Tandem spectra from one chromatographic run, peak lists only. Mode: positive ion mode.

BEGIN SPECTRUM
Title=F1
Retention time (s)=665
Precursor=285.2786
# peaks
(83.0475,41)
(83.0873,39)
(89.0605,100)
(103.0754,49)
(111.0804,46)
(121.0984,47)
(135.0992,66)
(139.1088,53)
(173.1531,56)
(247.2379,61)
END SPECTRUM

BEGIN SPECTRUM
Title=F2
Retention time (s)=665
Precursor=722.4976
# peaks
(327.0753,7)
(383.1447,6)
(439.2063,14)
(495.2745,14)
(551.3276,11)
(552.3289,6)
(663.4571,24)
(664.4569,14)
(685.4376,100)
(686.4407,30)
END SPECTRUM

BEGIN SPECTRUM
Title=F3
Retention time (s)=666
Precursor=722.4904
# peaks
(327.0761,8)
(383.1391,10)
(439.2057,11)
(495.2627,19)
(551.3287,14)
(607.3923,9)
(663.4528,14)
(664.4602,6)
(685.4379,100)
(686.4403,33)
END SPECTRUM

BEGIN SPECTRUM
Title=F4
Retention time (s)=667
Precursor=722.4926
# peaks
(327.0685,6)
(329.2459,4)
(383.1621,4)
(495.2612,13)
(551.3286,14)
(608.3911,5)
(663.4536,14)
(664.4708,11)
(685.4383,100)
(686.4438,19)
END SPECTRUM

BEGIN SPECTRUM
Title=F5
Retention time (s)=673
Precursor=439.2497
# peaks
(157.0047,5)
(181.9904,8)
(316.0544,5)
(317.1284,5)
(352.6803,19)
(352.8012,6)
(390.1993,5)
(403.1982,6)
(436.2556,6)
(439.2478,100)
END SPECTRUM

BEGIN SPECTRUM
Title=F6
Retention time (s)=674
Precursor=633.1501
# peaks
(223.0586,4)
(225.0433,3)
(285.0046,2)
(299.0635,3)
(301.0580,2)
(357.0702,4)
(371.0990,2)
(372.1028,3)
(373.0929,5)
(633.1500,100)
END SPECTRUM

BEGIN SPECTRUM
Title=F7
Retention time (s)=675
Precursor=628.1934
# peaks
(223.0624,59)
(225.0417,45)
(266.9983,24)
(285.0111,22)
(299.0624,70)
(355.0708,64)
(356.0706,24)
(371.0983,100)
(372.1028,29)
(445.1212,27)
END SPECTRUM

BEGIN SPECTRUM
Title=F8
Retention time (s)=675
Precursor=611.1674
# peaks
(223.0629,67)
(225.0426,54)
(285.0096,67)
(299.0600,49)
(355.0707,100)
(356.0690,49)
(359.0275,22)
(371.1024,94)
(372.1009,39)
(373.1000,29)
END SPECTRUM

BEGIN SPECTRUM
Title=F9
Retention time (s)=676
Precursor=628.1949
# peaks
(223.0646,67)
(225.0417,88)
(266.9973,28)
(285.0092,64)
(299.0615,96)
(355.0692,86)
(356.0713,31)
(371.1001,100)
(372.1019,37)
(373.0983,27)
END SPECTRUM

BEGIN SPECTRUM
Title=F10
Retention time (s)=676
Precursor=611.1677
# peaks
(223.0617,59)
(225.0420,53)
(266.9976,19)
(285.0097,61)
(299.0619,41)
(355.0703,100)
(356.0689,33)
(359.0300,29)
(371.0999,99)
(372.1031,43)
END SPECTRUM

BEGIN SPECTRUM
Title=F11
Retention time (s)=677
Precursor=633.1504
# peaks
(223.0633,3)
(225.0552,2)
(299.0621,2)
(356.0693,2)
(357.0697,4)
(371.1041,3)
(372.1028,2)
(373.0996,5)
(447.1172,2)
(633.1504,100)
END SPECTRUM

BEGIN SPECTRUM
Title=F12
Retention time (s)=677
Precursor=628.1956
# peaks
(223.0634,69)
(225.0416,72)
(285.0083,38)
(299.0622,68)
(355.0698,66)
(356.0720,24)
(359.0267,20)
(371.1011,100)
(372.1048,31)
(373.0994,21)
END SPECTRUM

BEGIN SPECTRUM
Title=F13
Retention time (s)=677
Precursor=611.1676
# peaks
(91.0567,26)
(223.0657,65)
(225.0431,54)
(266.9979,29)
(285.0109,80)
(299.0615,40)
(355.0696,100)
(357.0718,28)
(371.0988,79)
(372.0982,29)
END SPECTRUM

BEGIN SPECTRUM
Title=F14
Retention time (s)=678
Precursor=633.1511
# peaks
(223.0661,2)
(285.0103,1)
(299.0610,2)
(301.0621,2)
(355.0713,2)
(358.0654,2)
(371.0980,5)
(372.1011,3)
(373.0995,3)
(633.1511,100)
END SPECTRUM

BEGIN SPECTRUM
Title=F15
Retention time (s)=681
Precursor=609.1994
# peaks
(259.2077,8)
(275.1516,9)
(285.0123,9)
(297.0873,13)
(351.1884,9)
(355.0656,44)
(359.0520,9)
(373.1248,10)
(541.6694,10)
(609.1985,100)
END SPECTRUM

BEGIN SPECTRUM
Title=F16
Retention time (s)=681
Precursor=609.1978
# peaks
(225.0435,7)
(277.7230,9)
(299.0598,6)
(323.2347,5)
(324.9863,5)
(355.0704,8)
(371.0932,12)
(477.2849,6)
(607.2659,8)
(609.2003,100)
END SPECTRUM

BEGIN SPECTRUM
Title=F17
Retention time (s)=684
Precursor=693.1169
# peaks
(260.1372,4)
(315.1567,4)
(359.0477,6)
(385.7777,7)
(403.9500,9)
(406.9457,4)
(467.9946,5)
(485.0583,5)
(690.4254,8)
(693.1216,100)
END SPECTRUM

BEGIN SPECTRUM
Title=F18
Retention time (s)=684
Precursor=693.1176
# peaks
(242.0993,3)
(417.3038,3)
(581.1011,3)
(583.8790,3)
(637.9287,3)
(639.0948,4)
(648.9261,3)
(685.4371,5)
(690.4597,3)
(693.1170,100)
END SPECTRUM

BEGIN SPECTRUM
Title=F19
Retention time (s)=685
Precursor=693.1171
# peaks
(125.0955,7)
(157.1006,10)
(228.0347,7)
(258.1974,6)
(439.2606,7)
(565.0538,7)
(594.3342,7)
(684.9810,7)
(691.3999,14)
(693.1196,100)
END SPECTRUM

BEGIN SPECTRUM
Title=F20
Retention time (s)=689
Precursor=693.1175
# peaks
(136.0889,4)
(299.0639,4)
(360.8101,3)
(471.0812,5)
(490.4500,5)
(674.5462,4)
(689.3451,4)
(689.5311,4)
(689.9500,4)
(693.1193,100)
END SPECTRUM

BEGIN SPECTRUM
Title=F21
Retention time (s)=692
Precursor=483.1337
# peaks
(133.0130,6)
(180.9895,5)
(211.0034,5)
(224.0642,9)
(225.0618,5)
(228.0401,7)
(298.0799,7)
(313.1966,4)
(341.0190,5)
(483.1337,100)
END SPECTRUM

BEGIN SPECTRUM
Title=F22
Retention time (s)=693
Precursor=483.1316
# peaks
(227.0368,7)
(228.0180,3)
(271.0460,3)
(303.0557,4)
(355.0735,4)
(358.0774,3)
(374.1105,3)
(375.0913,3)
(413.2540,3)
(483.1319,100)
END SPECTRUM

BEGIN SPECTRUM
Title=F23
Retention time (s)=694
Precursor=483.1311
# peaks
(156.9572,3)
(286.0188,3)
(308.9975,3)
(357.0657,3)
(361.1914,3)
(372.1066,6)
(373.0938,3)
(408.2547,4)
(441.7284,3)
(483.1308,100)
END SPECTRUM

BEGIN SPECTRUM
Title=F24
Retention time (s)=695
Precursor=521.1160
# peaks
(191.0054,16)
(209.0123,18)
(223.0629,100)
(224.0608,22)
(225.0434,60)
(227.0201,20)
(227.0432,19)
(281.0545,17)
(299.0599,74)
(300.0575,32)
END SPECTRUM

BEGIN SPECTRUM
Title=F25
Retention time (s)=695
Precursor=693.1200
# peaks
(124.0908,7)
(149.0422,9)
(282.0364,7)
(329.1725,11)
(393.2070,8)
(433.0429,8)
(690.4612,14)
(691.4733,11)
(691.5231,8)
(693.1261,100)
END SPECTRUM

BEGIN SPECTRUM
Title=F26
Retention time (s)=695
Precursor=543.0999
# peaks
(184.0762,9)
(191.1819,9)
(194.1617,9)
(207.0415,11)
(224.0706,9)
(225.0405,9)
(243.1769,10)
(247.1316,8)
(443.9314,14)
(543.1003,100)
END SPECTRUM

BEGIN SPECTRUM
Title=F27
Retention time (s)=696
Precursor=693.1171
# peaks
(168.0556,19)
(193.1566,12)
(223.0716,11)
(280.2655,14)
(305.1249,10)
(346.0237,14)
(457.2782,10)
(623.4624,14)
(686.4177,14)
(693.1186,100)
END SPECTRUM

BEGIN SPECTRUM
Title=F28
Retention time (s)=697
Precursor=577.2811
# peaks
(406.2141,7)
(421.2387,6)
(476.2184,4)
(503.2390,12)
(504.2487,6)
(549.2863,27)
(550.2861,15)
(551.2955,8)
(574.3770,5)
(577.2810,100)
END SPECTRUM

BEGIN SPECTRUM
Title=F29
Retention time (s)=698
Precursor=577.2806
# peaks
(405.2193,4)
(421.2455,10)
(461.2088,4)
(476.2208,5)
(503.2432,13)
(504.2419,11)
(549.2874,26)
(550.2903,13)
(574.3915,6)
(577.2792,100)
END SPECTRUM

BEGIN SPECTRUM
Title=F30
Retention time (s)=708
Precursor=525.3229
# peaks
(109.1016,7)
(139.0715,9)
(239.0938,8)
(369.7915,7)
(408.8830,9)
(505.0805,8)
(523.0734,9)
(523.1335,16)
(523.2513,7)
(525.3212,100)
END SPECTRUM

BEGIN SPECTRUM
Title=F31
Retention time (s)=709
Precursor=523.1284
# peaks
(80.9419,7)
(113.0782,7)
(225.0508,8)
(269.9571,10)
(299.0554,7)
(301.0955,9)
(347.9778,8)
(424.2604,8)
(458.3329,8)
(523.1252,100)
END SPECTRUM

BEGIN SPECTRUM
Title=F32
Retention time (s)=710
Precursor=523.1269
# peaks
(168.0379,8)
(209.0105,6)
(231.9483,10)
(314.8107,6)
(405.6806,10)
(442.4963,8)
(489.1264,5)
(520.8064,6)
(521.1703,6)
(523.1285,100)
END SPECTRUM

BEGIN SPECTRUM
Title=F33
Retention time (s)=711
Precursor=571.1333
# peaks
(80.9466,4)
(91.0617,4)
(247.0098,4)
(279.1671,4)
(342.7712,5)
(346.7892,4)
(517.2259,6)
(543.0995,6)
(545.0942,6)
(571.1332,100)
END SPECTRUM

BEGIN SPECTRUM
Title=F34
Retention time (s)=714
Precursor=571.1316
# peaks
(81.0346,12)
(115.0796,7)
(115.1109,9)
(185.8884,5)
(233.1747,6)
(258.8689,6)
(284.9776,5)
(285.1680,7)
(543.1060,7)
(571.1298,100)
END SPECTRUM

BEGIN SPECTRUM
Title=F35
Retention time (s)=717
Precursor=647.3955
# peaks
(114.0291,3)
(200.1429,4)
(313.2681,3)
(363.1192,3)
(398.8954,4)
(417.0018,3)
(507.2679,4)
(585.4622,3)
(645.4774,34)
(647.3907,100)
END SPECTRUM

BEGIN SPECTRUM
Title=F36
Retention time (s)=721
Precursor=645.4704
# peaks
(173.9876,9)
(175.1319,11)
(189.1085,8)
(286.1977,9)
(390.2994,8)
(440.7894,9)
(642.1667,10)
(643.1894,100)
(643.4053,15)
(645.4738,40)
END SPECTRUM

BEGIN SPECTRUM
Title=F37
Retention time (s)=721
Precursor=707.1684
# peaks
(223.0638,4)
(225.0438,2)
(300.0627,3)
(357.0725,2)
(359.0244,2)
(372.0978,2)
(373.0981,3)
(431.0860,2)
(447.1133,2)
(707.1686,100)
END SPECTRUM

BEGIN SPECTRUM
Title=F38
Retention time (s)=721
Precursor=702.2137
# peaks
(223.0658,33)
(225.0430,45)
(285.0079,32)
(299.0613,79)
(355.0688,73)
(356.0688,23)
(359.0258,30)
(371.1012,100)
(372.1004,21)
(445.1234,41)
END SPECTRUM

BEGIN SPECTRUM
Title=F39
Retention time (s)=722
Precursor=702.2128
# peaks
(223.0623,58)
(225.0414,61)
(285.0086,54)
(297.0799,27)
(299.0604,75)
(355.0704,68)
(359.0292,37)
(371.1005,100)
(372.1041,32)
(445.1197,38)
END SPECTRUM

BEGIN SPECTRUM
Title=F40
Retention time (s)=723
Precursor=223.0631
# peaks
(159.9451,53)
(187.9661,53)
(191.0018,60)
(192.0012,100)
(200.9735,63)
(207.0283,63)
(208.0307,44)
(209.0139,47)
(223.0649,42)
END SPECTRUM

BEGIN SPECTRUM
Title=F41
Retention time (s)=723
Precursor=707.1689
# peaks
(225.0421,2)
(299.0617,2)
(356.0728,2)
(357.0686,2)
(371.0989,4)
(372.1020,3)
(373.0996,4)
(445.1180,2)
(447.1204,2)
(707.1694,100)
END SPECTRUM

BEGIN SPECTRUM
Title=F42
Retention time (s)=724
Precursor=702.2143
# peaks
(223.0642,73)
(225.0433,60)
(285.0084,44)
(297.0834,37)
(299.0623,81)
(355.0711,71)
(371.1005,100)
(372.1048,34)
(429.0901,30)
(445.1186,34)
END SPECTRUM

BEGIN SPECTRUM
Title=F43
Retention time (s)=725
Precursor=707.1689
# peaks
(223.0611,2)
(299.0633,3)
(355.0696,2)
(371.0952,2)
(372.0965,2)
(373.0977,4)
(431.0825,3)
(445.1255,3)
(447.1219,3)
(707.1669,100)
END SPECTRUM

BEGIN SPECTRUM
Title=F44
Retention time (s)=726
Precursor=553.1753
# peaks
(95.0107,3)
(471.9709,3)
(493.3456,4)
(528.5260,4)
(539.4952,5)
(544.3604,4)
(550.3780,3)
(550.6235,9)
(551.6362,4)
(553.1742,100)
END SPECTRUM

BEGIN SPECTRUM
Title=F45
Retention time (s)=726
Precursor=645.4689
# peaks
(112.0805,12)
(227.0764,13)
(245.8443,9)
(290.2101,12)
(417.3564,10)
(519.4008,19)
(519.4488,9)
(557.0189,13)
(642.4289,10)
(645.4719,100)
END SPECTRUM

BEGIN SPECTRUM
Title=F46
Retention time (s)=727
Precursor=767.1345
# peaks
(223.0663,3)
(355.0860,6)
(417.0526,3)
(420.9920,4)
(477.8321,4)
(579.1040,3)
(581.1145,4)
(607.4761,3)
(639.1014,4)
(767.1337,100)
END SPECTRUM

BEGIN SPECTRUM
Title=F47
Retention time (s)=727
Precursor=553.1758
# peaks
(95.0119,12)
(111.0435,10)
(386.9091,10)
(435.2268,10)
(462.7967,9)
(509.4020,11)
(537.1382,9)
(550.6307,15)
(551.3555,14)
(553.1752,100)
END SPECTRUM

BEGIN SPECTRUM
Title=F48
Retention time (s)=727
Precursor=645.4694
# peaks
(154.1225,7)
(162.1300,9)
(292.2217,8)
(333.2083,21)
(389.2228,20)
(564.0644,8)
(567.5278,15)
(614.3487,8)
(622.7758,12)
(645.4680,100)
END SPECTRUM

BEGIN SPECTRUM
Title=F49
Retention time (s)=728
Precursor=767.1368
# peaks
(167.0564,3)
(204.1492,3)
(223.0711,3)
(420.9913,3)
(582.0972,3)
(707.4756,3)
(763.4800,2)
(763.5179,2)
(764.5325,4)
(767.1357,100)
END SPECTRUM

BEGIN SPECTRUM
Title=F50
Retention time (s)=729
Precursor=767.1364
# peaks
(168.0318,5)
(184.8854,5)
(217.9550,6)
(262.1099,6)
(291.2040,5)
(342.7970,5)
(360.0210,6)
(707.1659,7)
(765.1616,5)
(767.1387,100)
END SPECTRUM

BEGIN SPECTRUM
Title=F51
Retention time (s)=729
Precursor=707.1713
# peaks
(243.0537,14)
(286.0111,10)
(297.0824,13)
(300.0634,11)
(377.2809,15)
(460.7726,11)
(537.0460,15)
(572.4792,15)
(705.4363,14)
(707.1733,100)
END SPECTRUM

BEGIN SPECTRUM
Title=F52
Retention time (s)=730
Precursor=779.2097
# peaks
(115.0902,6)
(356.0685,8)
(357.0763,6)
(372.0872,12)
(374.1086,8)
(441.2908,8)
(445.1154,8)
(693.9832,8)
(777.2494,8)
(779.2145,100)
END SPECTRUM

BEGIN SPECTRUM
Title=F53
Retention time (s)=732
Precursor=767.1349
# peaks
(244.2071,2)
(319.2387,3)
(371.1031,7)
(373.1064,3)
(398.9804,2)
(562.5081,3)
(579.0972,3)
(581.0798,2)
(627.8146,2)
(767.1352,100)
END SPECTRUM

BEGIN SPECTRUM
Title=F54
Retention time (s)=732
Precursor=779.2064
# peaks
(208.0367,8)
(297.0815,11)
(299.0627,30)
(300.0596,14)
(356.0709,10)
(359.0228,10)
(360.0242,10)
(371.0987,17)
(775.4595,9)
(779.2000,100)
END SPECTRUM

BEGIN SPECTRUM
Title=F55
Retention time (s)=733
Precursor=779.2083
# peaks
(225.0445,9)
(285.0110,15)
(299.0611,15)
(300.0607,12)
(355.0706,8)
(356.0735,13)
(361.0137,10)
(371.1006,20)
(694.0050,10)
(779.2078,100)
END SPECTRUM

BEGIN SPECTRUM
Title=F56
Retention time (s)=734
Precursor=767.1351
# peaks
(82.9478,7)
(159.1346,8)
(217.9536,8)
(295.8853,8)
(325.7178,9)
(503.7232,8)
(521.4078,8)
(764.0229,19)
(764.8850,8)
(767.1370,100)
END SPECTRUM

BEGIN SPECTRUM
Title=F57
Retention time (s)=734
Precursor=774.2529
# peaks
(223.0650,63)
(225.0414,62)
(285.0086,54)
(297.0853,48)
(299.0598,94)
(355.0675,100)
(356.0732,38)
(360.0350,35)
(371.1002,76)
(445.1253,39)
END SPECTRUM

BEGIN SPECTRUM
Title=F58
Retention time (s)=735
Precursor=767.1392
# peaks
(291.1736,11)
(408.9558,12)
(413.8067,10)
(488.3257,9)
(490.0534,10)
(682.4820,13)
(763.5340,15)
(765.4600,14)
(765.5206,13)
(767.1331,100)
END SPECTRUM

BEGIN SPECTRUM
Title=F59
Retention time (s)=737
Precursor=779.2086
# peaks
(225.0420,7)
(299.0641,7)
(300.0595,7)
(355.0641,9)
(357.0592,5)
(371.0981,14)
(372.1035,12)
(373.1042,8)
(447.1158,7)
(779.2082,100)
END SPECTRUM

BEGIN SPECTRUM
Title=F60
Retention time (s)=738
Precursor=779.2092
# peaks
(225.0460,8)
(299.0650,10)
(355.0688,8)
(356.0671,12)
(357.0710,9)
(371.0981,10)
(372.0963,12)
(373.1006,11)
(446.1230,8)
(779.2049,100)
END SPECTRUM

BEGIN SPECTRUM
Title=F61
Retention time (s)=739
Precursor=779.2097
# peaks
(299.0655,8)
(355.0683,8)
(357.0691,7)
(371.0996,13)
(372.0999,16)
(373.1028,11)
(445.1247,5)
(446.1194,7)
(447.1166,6)
(779.2065,100)
END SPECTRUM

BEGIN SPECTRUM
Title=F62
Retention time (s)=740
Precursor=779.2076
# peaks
(300.0651,5)
(301.0508,5)
(355.0702,6)
(356.0709,6)
(371.0989,8)
(372.1064,14)
(373.0953,10)
(445.1187,6)
(447.1234,5)
(779.2094,100)
END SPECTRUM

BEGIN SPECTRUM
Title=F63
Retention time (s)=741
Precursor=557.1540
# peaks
(173.0342,5)
(224.0600,5)
(226.0436,9)
(227.0479,7)
(301.0611,7)
(303.0495,5)
(357.0908,5)
(371.1345,6)
(373.1022,7)
(557.1517,100)
END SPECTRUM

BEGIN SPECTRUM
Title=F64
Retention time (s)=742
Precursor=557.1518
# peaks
(151.0420,4)
(225.0503,7)
(226.0433,5)
(227.0446,6)
(267.0007,3)
(299.0826,4)
(301.0586,7)
(357.0692,5)
(373.0973,4)
(557.1504,100)
END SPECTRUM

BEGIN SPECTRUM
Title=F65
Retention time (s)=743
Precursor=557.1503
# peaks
(223.0646,5)
(227.0419,5)
(241.1020,5)
(268.9801,5)
(273.9635,7)
(301.0657,7)
(357.0653,6)
(360.0217,5)
(535.7310,5)
(557.1496,100)
END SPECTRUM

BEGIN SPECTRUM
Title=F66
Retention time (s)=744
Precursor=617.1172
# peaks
(225.0434,9)
(226.0298,5)
(248.0133,4)
(297.0773,4)
(299.0563,5)
(301.0577,9)
(355.0660,7)
(356.0692,3)
(358.0652,3)
(617.1182,100)
END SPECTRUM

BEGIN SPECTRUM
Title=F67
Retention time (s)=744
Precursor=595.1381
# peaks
(207.0350,18)
(223.0643,20)
(225.0429,34)
(281.0504,21)
(283.0303,18)
(297.0813,43)
(299.0612,100)
(301.0622,27)
(355.0741,27)
(356.0665,22)
END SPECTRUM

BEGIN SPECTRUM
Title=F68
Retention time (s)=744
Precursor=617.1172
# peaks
(223.0619,4)
(224.0708,3)
(227.0459,3)
(285.0127,4)
(298.0826,4)
(299.0466,3)
(299.0733,5)
(356.0808,5)
(614.1622,3)
(617.1179,100)
END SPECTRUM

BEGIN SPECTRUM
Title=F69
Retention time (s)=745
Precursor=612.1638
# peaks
(224.0660,34)
(225.0446,41)
(283.0289,17)
(285.0068,18)
(297.0783,70)
(299.0639,100)
(355.0706,42)
(356.0612,39)
(357.0569,21)
(371.1001,30)
END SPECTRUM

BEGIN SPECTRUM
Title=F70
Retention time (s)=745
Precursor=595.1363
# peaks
(223.0639,41)
(225.0427,45)
(281.0535,51)
(283.0310,36)
(285.0122,15)
(297.0813,47)
(299.0655,100)
(300.0632,54)
(355.0496,22)
(355.0743,30)
END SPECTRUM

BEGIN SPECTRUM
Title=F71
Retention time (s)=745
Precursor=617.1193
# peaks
(225.0443,7)
(230.9119,2)
(299.0790,5)
(300.0605,3)
(301.0562,6)
(355.0688,3)
(356.0813,3)
(357.0652,3)
(373.0796,3)
(617.1198,100)
END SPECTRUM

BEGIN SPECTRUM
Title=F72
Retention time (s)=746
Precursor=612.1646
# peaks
(223.0638,43)
(224.0646,19)
(225.0506,34)
(265.0110,15)
(281.0532,21)
(297.0845,39)
(298.0790,16)
(299.0673,100)
(300.0618,22)
(355.0649,46)
END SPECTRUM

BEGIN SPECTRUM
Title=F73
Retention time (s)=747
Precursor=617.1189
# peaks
(223.0664,10)
(225.0484,20)
(227.0387,11)
(297.0802,21)
(299.0625,13)
(300.0712,9)
(301.0621,24)
(357.0695,14)
(373.0913,10)
(617.1154,100)
END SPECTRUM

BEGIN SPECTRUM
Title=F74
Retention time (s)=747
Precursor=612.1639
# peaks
(223.0635,36)
(225.0440,83)
(227.0413,40)
(267.0009,30)
(281.0517,44)
(297.0840,47)
(299.0625,100)
(355.0680,37)
(356.0658,40)
(357.0654,22)
END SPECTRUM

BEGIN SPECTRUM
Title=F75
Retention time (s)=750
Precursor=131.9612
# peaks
(103.9582,5)
(109.0182,12)
(121.9653,100)
END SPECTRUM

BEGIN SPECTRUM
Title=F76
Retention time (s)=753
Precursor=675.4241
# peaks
(101.0936,3)
(263.1322,3)
(322.8447,4)
(364.0779,3)
(415.7823,3)
(440.9605,3)
(591.7137,3)
(632.4142,3)
(638.8664,3)
(675.4244,100)
END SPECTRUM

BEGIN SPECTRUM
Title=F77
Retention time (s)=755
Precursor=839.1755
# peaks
(223.0618,14)
(225.0429,15)
(285.0186,13)
(300.0620,16)
(355.0656,12)
(357.0628,20)
(371.1028,22)
(373.1084,21)
(836.2157,14)
(839.1791,100)
END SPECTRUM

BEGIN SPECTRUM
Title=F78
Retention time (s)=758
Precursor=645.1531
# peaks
(168.0520,12)
(285.0391,14)
(355.0664,33)
(356.0746,18)
(358.0697,12)
(371.8642,11)
(375.0772,15)
(421.9942,10)
(579.1255,12)
(645.1557,100)
END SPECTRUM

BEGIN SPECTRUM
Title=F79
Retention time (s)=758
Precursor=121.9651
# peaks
(95.0688,6)
(105.0661,3)
(121.9658,100)
END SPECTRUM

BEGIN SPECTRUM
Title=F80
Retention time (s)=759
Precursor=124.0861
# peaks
(82.9355,1)
(124.0862,100)
END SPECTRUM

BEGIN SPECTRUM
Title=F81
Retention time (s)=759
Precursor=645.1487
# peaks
(162.9087,10)
(168.0341,9)
(169.0613,9)
(268.9814,10)
(299.0537,14)
(301.0447,10)
(356.0654,22)
(357.0735,17)
(420.9930,13)
(645.1502,100)
END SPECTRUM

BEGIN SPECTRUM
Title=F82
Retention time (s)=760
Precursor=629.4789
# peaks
(181.0871,10)
(301.2112,8)
(313.2763,15)
(367.1330,9)
(373.2352,16)
(482.7046,13)
(626.1934,21)
(626.4081,10)
(627.1826,22)
(629.4707,100)
END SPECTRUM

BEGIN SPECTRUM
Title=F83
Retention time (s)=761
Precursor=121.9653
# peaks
(80.9376,4)
(121.9647,100)
END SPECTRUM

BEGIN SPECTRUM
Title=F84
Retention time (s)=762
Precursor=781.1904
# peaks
(281.0547,5)
(299.0586,11)
(357.0693,8)
(371.0968,6)
(372.0963,7)
(446.1227,6)
(447.1162,5)
(693.9902,6)
(779.4849,14)
(781.1873,100)
END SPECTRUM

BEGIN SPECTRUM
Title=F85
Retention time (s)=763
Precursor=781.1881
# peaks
(223.0650,5)
(225.0467,3)
(299.0631,5)
(300.0631,3)
(301.0621,3)
(355.0705,3)
(371.1018,6)
(372.1027,4)
(373.0987,3)
(781.1888,100)
END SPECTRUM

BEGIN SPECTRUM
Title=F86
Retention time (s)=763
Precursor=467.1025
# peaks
(151.0470,2)
(167.0493,2)
(188.9979,2)
(191.9984,2)
(335.9382,3)
(337.1649,2)
(356.0776,2)
(431.0822,1)
(432.0823,1)
(467.1024,100)
END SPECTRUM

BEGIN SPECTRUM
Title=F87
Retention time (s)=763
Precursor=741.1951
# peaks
(149.0459,19)
(167.0538,30)
(225.0411,31)
(239.0945,36)
(299.0612,100)
(300.0631,25)
(344.9736,18)
(359.0280,43)
(429.0894,24)
(503.1058,28)
END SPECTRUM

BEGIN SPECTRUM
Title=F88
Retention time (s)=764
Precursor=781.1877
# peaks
(223.0621,5)
(299.0642,4)
(300.0597,4)
(355.0689,6)
(356.0729,4)
(371.0994,7)
(372.1001,7)
(373.0980,7)
(447.1174,5)
(781.1879,100)
END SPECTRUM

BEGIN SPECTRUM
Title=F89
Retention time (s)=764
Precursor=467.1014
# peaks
(127.1487,1)
(147.0744,1)
(192.9747,1)
(223.0609,1)
(277.1228,1)
(300.0685,1)
(363.9186,1)
(431.0889,1)
(432.0881,1)
(467.1028,100)
END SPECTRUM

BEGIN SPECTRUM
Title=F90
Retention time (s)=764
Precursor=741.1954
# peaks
(149.0443,24)
(167.0547,30)
(225.0418,35)
(239.0947,28)
(299.0607,100)
(300.0604,32)
(355.0675,25)
(359.0266,43)
(429.0881,23)
(503.1073,39)
END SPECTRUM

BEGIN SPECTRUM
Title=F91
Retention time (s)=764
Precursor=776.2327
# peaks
(223.0635,54)
(225.0430,65)
(281.0533,34)
(285.0075,72)
(299.0609,89)
(355.0718,88)
(359.0290,45)
(371.0993,100)
(372.1025,35)
(445.1167,49)
END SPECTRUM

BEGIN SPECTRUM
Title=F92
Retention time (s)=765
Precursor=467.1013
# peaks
(96.9196,1)
(167.0558,1)
(215.9833,1)
(217.0103,1)
(301.0696,1)
(360.7989,1)
(363.0281,2)
(379.2961,2)
(447.1140,1)
(467.1012,100)
END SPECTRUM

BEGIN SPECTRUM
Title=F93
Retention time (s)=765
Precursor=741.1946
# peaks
(149.0451,17)
(167.0528,29)
(225.0388,28)
(266.9992,16)
(299.0623,100)
(300.0629,42)
(359.0295,43)
(415.0384,18)
(429.0895,43)
(503.0984,35)
END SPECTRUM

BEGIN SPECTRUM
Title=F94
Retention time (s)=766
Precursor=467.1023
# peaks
(181.0805,1)
(183.0645,1)
(190.0233,1)
(224.0652,2)
(269.2089,1)
(297.1305,1)
(300.7776,1)
(402.9978,1)
(448.1142,1)
(467.1025,100)
END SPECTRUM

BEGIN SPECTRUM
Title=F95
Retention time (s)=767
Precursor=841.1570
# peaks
(167.0557,4)
(173.9852,6)
(223.0662,6)
(285.0102,5)
(300.0652,10)
(372.0988,6)
(581.0979,7)
(799.0213,5)
(839.1774,16)
(841.1548,100)
END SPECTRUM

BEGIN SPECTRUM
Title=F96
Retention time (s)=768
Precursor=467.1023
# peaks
(125.9857,8)
(166.9001,12)
(299.0687,10)
(335.2640,10)
(433.3529,8)
(434.0980,11)
(449.8000,6)
(464.2222,9)
(464.3886,7)
(467.1046,100)
END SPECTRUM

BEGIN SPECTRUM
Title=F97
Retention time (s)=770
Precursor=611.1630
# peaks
(222.1068,2)
(239.1279,2)
(299.0586,3)
(300.0598,4)
(301.0587,2)
(507.0990,2)
(591.1884,3)
(607.2083,2)
(608.2202,5)
(611.1635,100)
END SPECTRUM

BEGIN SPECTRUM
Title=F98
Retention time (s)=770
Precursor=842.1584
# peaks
(215.1483,9)
(215.9981,13)
(371.1013,8)
(627.7712,10)
(640.4188,8)
(772.6245,10)
(839.1665,42)
(839.4923,9)
(840.1989,8)
(842.1567,100)
END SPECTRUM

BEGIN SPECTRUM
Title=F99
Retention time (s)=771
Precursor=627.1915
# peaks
(190.9026,5)
(225.0426,7)
(227.0496,5)
(293.1274,4)
(294.1306,4)
(298.0813,3)
(373.0889,3)
(625.1761,4)
(625.2449,5)
(627.1940,100)
END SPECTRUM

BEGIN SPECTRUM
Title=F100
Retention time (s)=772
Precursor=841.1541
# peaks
(168.0608,5)
(174.9851,5)
(286.0057,5)
(299.0619,8)
(301.0661,6)
(431.0726,5)
(470.3523,5)
(506.0862,6)
(839.1649,11)
(841.1548,100)
END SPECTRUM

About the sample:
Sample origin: Citrus sinensis
MS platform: maXis 4G
Material: leaf
Extract: ethanol
Strain: Valencia orange
Project: UCR citrus Valencia Citron 2D leaf mapping full sample set
